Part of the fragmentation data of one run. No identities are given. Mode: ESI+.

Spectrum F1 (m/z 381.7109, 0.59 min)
84.043,7.8
84.080,6.1
91.054,16.3
119.048,11.4
128.082,2.7
129.066,3.9
129.101,27.5
136.075,100.0
137.078,7.0
146.091,2.3
147.043,7.4
181.097,15.2
215.139,23.2
216.141,2.7
239.114,2.4
239.150,6.3
240.133,9.6
257.126,2.6
257.161,3.7
283.149,3.0
291.177,2.8
292.131,7.9
300.179,4.1
343.233,4.8
364.687,4.5
367.208,2.3
373.196,2.1
381.714,5.0

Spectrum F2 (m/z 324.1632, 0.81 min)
86.096,6.4
112.085,20.2
120.079,8.8
141.102,7.6
153.065,6.6
164.092,23.9
178.089,6.6
183.127,11.2
183.149,23.2
184.149,4.6
195.077,9.3
200.149,29.3
201.085,12.3
210.089,94.6
211.088,8.5
212.098,5.5
213.087,16.7
227.114,4.4
229.155,28.5
254.123,5.3
255.109,7.9
269.161,32.6
271.150,6.2
272.135,100.0
273.141,10.6
292.164,64.6
293.167,6.3
301.161,22.2

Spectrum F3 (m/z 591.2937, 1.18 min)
108.057,4.1
110.071,20.8
129.100,14.3
136.068,4.4
157.096,6.8
178.136,10.0
185.091,6.3
187.108,5.7
223.157,15.9
239.151,6.5
244.124,15.1
245.131,8.5
251.150,15.3
332.139,29.8
333.153,4.1
347.171,9.6
376.193,4.6
379.217,4.7
407.197,5.3
425.720,6.9
474.253,13.2
474.758,4.6
475.251,7.2
518.271,4.4
573.316,4.1
582.281,4.7
582.798,7.7
591.296,100.0

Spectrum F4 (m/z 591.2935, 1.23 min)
86.096,3.9
110.071,19.5
120.080,4.6
129.101,6.5
136.073,7.3
148.056,5.3
178.134,19.8
222.127,3.5
223.155,28.7
224.166,3.9
235.090,4.6
240.136,7.2
244.128,17.0
251.153,13.8
252.150,5.3
302.163,4.2
332.145,33.3
333.144,5.3
361.200,8.7
424.715,7.6
468.227,4.4
483.234,4.0
517.773,3.5
518.254,4.1
582.293,3.6
582.791,5.1
588.298,5.6
591.292,100.0

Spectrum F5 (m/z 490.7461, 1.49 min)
84.079,4.1
110.070,12.0
116.070,15.5
120.080,2.5
129.102,10.3
176.117,2.8
226.118,2.5
229.154,4.2
244.128,4.0
245.129,2.2
261.122,4.0
303.158,4.0
341.184,2.2
360.688,100.0
361.189,38.7
361.691,9.0
488.247,2.5

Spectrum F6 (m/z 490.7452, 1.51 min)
84.080,3.4
110.071,8.7
116.070,16.7
129.101,7.1
176.115,2.4
217.133,3.3
229.156,4.3
244.126,3.6
261.122,3.9
303.156,2.0
341.178,2.4
359.138,2.0
360.687,100.0
361.188,40.8
361.692,8.6
488.252,2.9

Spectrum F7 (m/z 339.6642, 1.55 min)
84.041,11.1
86.096,13.8
110.071,9.8
120.081,8.5
130.049,24.3
144.080,8.3
147.076,38.2
189.077,15.8
190.063,27.1
191.117,7.2
207.088,9.6
207.109,7.4
210.087,7.9
217.075,8.3
227.105,34.5
235.082,100.0
236.082,7.0
244.082,6.8
244.127,42.9
245.137,18.7
271.074,13.8
280.168,17.8
294.118,12.3
304.105,29.8
315.065,23.9
316.062,7.6
317.106,12.1
322.112,53.0

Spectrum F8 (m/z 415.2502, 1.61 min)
86.096,15.3
110.073,4.8
120.080,4.0
136.073,3.7
169.134,25.1
183.147,29.0
197.128,34.2
198.133,4.2
211.144,32.7
213.160,3.6
217.102,3.1
219.111,65.4
220.111,7.4
237.121,21.3
244.133,4.8
256.145,3.2
261.129,5.8
298.180,5.3
307.147,3.9
310.215,18.8
311.217,5.3
316.187,100.0
317.190,8.6
318.670,3.2
347.846,4.6
396.185,4.0
397.244,4.5
415.255,72.4

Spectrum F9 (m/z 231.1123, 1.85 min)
110.071,22.5
118.065,8.1
125.113,7.7
130.066,19.9
143.051,6.1
143.072,28.2
144.080,22.3
154.068,10.9
156.080,20.1
158.096,100.0
159.096,15.8
162.107,8.3
165.042,8.1
167.065,6.1
167.118,6.8
168.079,13.3
169.069,9.6
169.086,6.1
171.057,6.3
174.090,7.7
176.124,6.6
188.071,24.1
189.070,10.5
202.065,10.9
205.132,7.2
214.086,22.1
225.036,6.6
231.116,51.7

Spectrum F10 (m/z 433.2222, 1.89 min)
86.094,5.9
95.063,2.4
102.053,3.6
116.069,9.3
120.080,26.6
128.106,3.1
138.048,2.6
140.073,2.4
147.070,2.9
158.089,6.2
175.121,6.4
186.090,3.6
201.124,3.0
203.088,5.8
207.099,2.6
217.126,2.5
223.104,4.7
229.115,3.7
231.106,6.6
232.114,2.9
305.132,2.4
318.164,12.2
336.192,4.4
337.193,3.3
365.115,3.0
410.654,2.5
417.185,3.2
433.224,100.0

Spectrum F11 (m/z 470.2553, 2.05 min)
82.066,2.0
86.095,2.6
110.067,2.3
123.091,4.2
130.049,5.5
147.077,11.2
151.085,6.6
153.138,3.9
163.124,2.4
171.095,4.1
181.133,24.5
182.135,2.6
199.089,8.7
209.128,10.4
227.087,16.7
229.099,2.1
244.129,100.0
245.133,11.5
246.136,2.2
343.194,2.0
452.245,6.5

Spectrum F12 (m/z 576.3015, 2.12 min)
84.044,5.7
101.070,6.8
110.071,33.0
120.080,12.9
155.093,23.4
162.102,5.0
166.061,5.8
207.124,6.3
213.122,7.0
217.120,36.7
235.119,20.9
245.128,15.5
249.098,7.8
259.135,6.3
266.125,27.3
314.172,100.0
315.174,15.5
331.161,17.0
363.179,16.8
405.720,5.2
419.721,29.6
420.221,15.1
428.214,18.1
468.247,12.4
468.748,9.1
500.236,5.3
573.314,8.0
576.299,51.2

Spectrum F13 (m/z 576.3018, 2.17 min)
84.044,8.1
101.071,9.0
110.071,35.7
120.047,17.2
120.080,10.2
148.042,11.1
155.092,27.4
185.092,11.2
217.119,39.1
229.155,30.2
235.119,26.5
245.128,12.4
249.098,11.3
266.125,32.2
314.171,100.0
315.173,16.8
331.162,13.1
332.128,9.6
350.139,19.7
363.178,16.1
376.191,19.2
419.720,28.1
420.222,12.2
428.216,14.5
468.246,14.5
468.749,8.3
573.318,7.5
576.300,50.1

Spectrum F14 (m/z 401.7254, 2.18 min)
84.043,4.7
84.080,41.3
101.107,3.7
115.086,2.9
129.101,17.6
130.049,11.6
136.075,22.5
147.076,29.5
155.117,5.9
181.133,9.9
182.129,4.4
183.112,3.3
183.147,5.2
200.140,3.9
227.102,15.5
233.128,7.8
244.129,100.0
245.131,9.6
247.143,3.0
261.123,9.1
264.170,2.7
266.166,2.7
271.213,3.4
281.196,9.3
282.182,4.8
299.207,23.7
300.210,3.8
396.261,11.0

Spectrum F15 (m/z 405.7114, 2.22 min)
84.044,4.6
84.080,5.8
91.054,12.3
101.069,2.8
110.071,4.0
119.049,10.4
120.080,6.9
129.101,16.4
130.049,6.8
136.075,100.0
137.078,7.8
147.044,10.9
147.076,11.6
181.096,11.9
182.100,2.6
227.103,3.6
239.150,3.8
240.133,3.7
244.130,39.4
245.132,4.9
270.150,2.4
275.102,2.7
292.129,5.9
318.680,2.1
388.691,2.8
391.199,5.5
397.198,3.4
405.711,5.4

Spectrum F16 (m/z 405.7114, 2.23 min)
84.044,4.5
84.080,7.3
86.096,2.6
91.054,13.1
101.070,3.7
110.071,2.9
119.048,9.9
120.080,8.5
129.101,16.5
130.050,7.0
136.075,100.0
137.078,6.6
147.044,8.9
147.076,11.1
181.097,12.2
227.104,4.2
239.150,3.2
240.136,3.5
244.130,38.1
245.130,3.6
257.160,2.4
292.129,5.1
318.678,2.4
388.191,2.4
388.689,2.9
391.197,6.1
397.199,3.3
405.713,4.5

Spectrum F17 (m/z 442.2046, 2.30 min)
84.041,68.6
84.078,14.6
86.094,63.3
101.067,29.4
102.052,39.6
110.067,66.1
116.067,59.5
129.098,37.4
140.065,26.2
155.078,13.2
168.062,14.8
169.128,22.0
181.053,13.4
185.086,20.2
197.121,15.2
203.096,100.0
217.076,32.6
217.110,14.5
231.090,25.2
235.111,22.2
244.121,17.9
245.069,48.0
253.120,25.1
272.152,49.3
329.173,17.1
339.227,19.0
367.222,13.2
425.728,16.6

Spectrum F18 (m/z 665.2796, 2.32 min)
86.091,13.5
110.066,10.7
116.064,5.8
129.095,5.6
136.068,20.8
140.061,3.9
183.104,4.7
201.113,16.6
203.092,100.0
204.095,7.6
229.106,51.4
230.106,4.7
244.116,10.2
245.064,5.1
300.139,31.1
301.143,5.3
366.146,8.8
435.200,20.4
436.207,5.5
463.197,25.0
464.200,6.1
560.243,4.0
605.258,5.6
605.760,4.3
662.288,5.3
662.788,56.7
663.289,31.1
665.279,16.8

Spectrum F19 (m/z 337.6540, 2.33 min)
84.038,7.4
101.062,2.1
115.077,2.1
130.039,14.8
136.065,11.2
143.107,74.0
144.110,3.8
147.065,20.9
171.100,16.5
227.085,11.5
233.111,20.3
244.111,100.0
245.114,9.6
261.103,15.1
268.147,4.3

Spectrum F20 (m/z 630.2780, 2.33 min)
84.074,3.5
120.071,7.4
129.092,18.3
130.040,6.7
130.095,1.5
139.075,1.5
147.065,18.3
183.111,2.2
217.107,1.5
222.107,3.7
227.087,4.9
229.138,2.0
240.116,7.2
241.116,2.1
244.111,62.5
245.114,8.4
255.090,1.8
258.140,1.9
272.114,1.7
304.142,3.2
309.169,2.9
359.181,1.8
369.165,5.8
387.174,3.9
391.168,6.3
484.220,2.3
627.327,4.0
630.278,100.0

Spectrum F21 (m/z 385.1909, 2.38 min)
86.084,7.9
127.068,14.8
155.060,14.2
169.110,3.4
171.088,3.4
215.109,100.0
216.112,8.1
268.128,5.6
272.123,34.3
273.125,3.9
339.192,3.1
385.191,12.2

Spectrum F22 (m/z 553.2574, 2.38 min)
86.084,5.1
120.063,7.1
130.031,7.1
136.056,6.6
147.055,18.8
169.109,4.5
183.124,13.6
197.101,2.0
211.114,15.2
227.071,5.1
244.095,100.0
245.080,28.9
246.082,2.8
283.104,2.3
310.169,6.4
343.150,6.2
407.208,2.0
440.189,3.4
553.258,71.3

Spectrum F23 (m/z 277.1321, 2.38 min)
84.032,50.3
84.068,19.4
86.083,72.5
87.087,6.4
98.046,11.4
101.053,10.0
101.093,6.4
102.041,6.9
107.033,6.3
110.054,8.2
115.070,8.1
126.035,6.8
129.082,8.4
130.032,58.1
136.059,11.3
147.055,17.8
169.110,21.3
181.106,7.9
183.123,39.6
184.126,6.3
190.113,7.2
197.100,23.9
197.136,10.1
211.114,100.0
212.117,11.0
215.106,11.3
227.070,22.6
244.095,57.3

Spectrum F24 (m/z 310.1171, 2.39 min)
84.031,2.8
84.067,22.6
86.082,3.8
101.089,2.9
104.035,88.6
105.040,3.4
106.031,3.4
116.052,5.3
120.060,20.0
129.081,13.5
130.065,11.6
147.089,20.4
151.061,3.1
181.067,2.6
195.081,2.3
199.084,4.0
217.099,19.3
218.099,2.4
226.118,6.6
227.101,3.5
238.093,3.9
244.126,100.0
245.120,14.6
246.130,2.9
279.074,2.9
286.120,11.6
300.121,2.7
310.114,2.7

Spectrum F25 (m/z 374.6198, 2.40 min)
84.028,8.7
84.064,6.9
102.036,8.8
104.033,8.2
120.058,6.4
122.037,4.1
129.078,7.7
130.061,6.6
140.044,3.2
147.085,14.1
167.050,65.6
168.053,5.5
185.058,31.4
186.061,2.1
195.041,2.5
215.045,11.6
217.093,18.7
218.098,2.4
226.113,8.6
233.053,37.7
234.055,3.6
243.036,4.7
244.121,100.0
245.104,14.1
261.043,4.1
340.071,3.2

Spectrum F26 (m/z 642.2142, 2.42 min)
86.078,2.8
101.049,2.2
115.062,10.6
118.061,2.7
143.087,3.8
167.047,2.4
195.036,2.4
198.083,11.7
212.058,3.4
213.043,2.5
226.072,28.0
227.076,2.5
229.072,3.9
230.066,2.9
240.049,2.2
241.032,2.9
258.057,4.0
355.088,10.8
357.104,6.2
396.144,3.6
454.135,2.5
455.120,4.1
472.143,100.0
473.146,20.9
474.147,2.2
525.159,9.8
526.162,3.4
642.215,15.4

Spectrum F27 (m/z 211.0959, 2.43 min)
86.076,11.4
98.037,2.7
114.065,1.4
138.096,4.3
153.031,0.8
154.038,5.5
155.043,0.9
155.118,2.2
183.107,9.2
184.110,1.0
195.046,0.6
211.096,100.0

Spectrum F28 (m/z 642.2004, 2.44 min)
86.077,3.8
115.060,11.5
118.059,3.5
143.085,4.7
147.043,3.0
159.055,4.3
167.042,2.9
183.108,3.0
198.079,12.1
212.054,4.6
226.067,27.3
227.070,4.0
229.067,3.6
230.060,4.6
241.026,2.9
244.074,7.5
245.058,5.3
258.052,3.4
355.082,9.9
356.083,3.0
357.097,5.5
396.132,3.9
455.111,4.2
472.134,100.0
473.136,24.0
525.150,10.6
640.223,6.8
642.200,15.1

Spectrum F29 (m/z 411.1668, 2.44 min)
83.041,8.8
86.077,3.6
98.073,5.0
110.045,2.3
112.086,6.8
113.045,2.2
116.043,5.1
129.074,2.1
139.091,29.8
140.092,2.8
141.104,5.1
153.068,29.5
154.069,3.1
167.080,19.8
168.082,2.2
169.094,20.6
170.097,2.7
181.056,7.8
195.068,34.2
196.072,5.6
197.083,26.4
215.090,100.0
216.094,7.8
294.114,4.5
298.109,49.8
299.113,6.8
365.173,5.3
411.166,27.0

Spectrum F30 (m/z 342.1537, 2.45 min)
86.074,13.0
183.104,7.4
211.091,10.4
229.097,100.0
230.100,9.3
342.154,21.5

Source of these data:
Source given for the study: Escherichia coli
Instrument: maXis 4G
Extract: solid-phase extraction, methanol eluate
Medium: tryptic soy broth
Material: culture supernatant
Study: AMG Bloom Attack
MassIVE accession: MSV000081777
